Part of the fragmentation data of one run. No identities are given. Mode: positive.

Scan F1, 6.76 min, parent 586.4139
69.0708 10
79.0549 12
81.0705 15
85.0652 10
95.0857 13
109.0658 10
109.1015 10
121.1022 11
133.1011 10
151.1122 14
256.2377 9
492.4030 11
508.7641 9
586.4134 100

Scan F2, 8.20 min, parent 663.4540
57.0709 18
147.1169 2
327.0783 47
377.7418 7
383.1410 41
439.2035 54
495.2664 100
551.3290 24
607.3925 32
663.4534 31

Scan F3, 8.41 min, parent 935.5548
377.7270 21
377.7715 20
452.2228 6
461.2348 9
465.2308 24
503.2489 49
504.2515 7
521.2546 6
534.2625 8
551.2698 9
579.2603 28
919.8587 6
935.5535 100

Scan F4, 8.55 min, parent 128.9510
55.9355 7
62.0195 100
71.9302 16
72.9380 7
77.0020 14
79.0221 19
85.0076 11
86.0072 71
87.9451 7
97.9867 8
105.9996 9
111.9690 13
113.9642 9
128.9514 10

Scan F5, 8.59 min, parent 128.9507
55.9355 7
62.0196 100
71.9304 16
72.9382 8
77.0020 8
79.0222 21
86.0073 42
87.9455 9
97.9868 9
105.9557 5
105.9992 10
111.9690 10
113.9642 8
128.9512 10

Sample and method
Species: Cerbera manghas
Acquired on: Q Exactive
This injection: extract: ethyl acetate (100%); material: leaves; method: Q Exactive, reverse phase C18, ESI positive
Dataset: sdiv ecometabolomics toydataset
Tags: ecometabolomics
MassIVE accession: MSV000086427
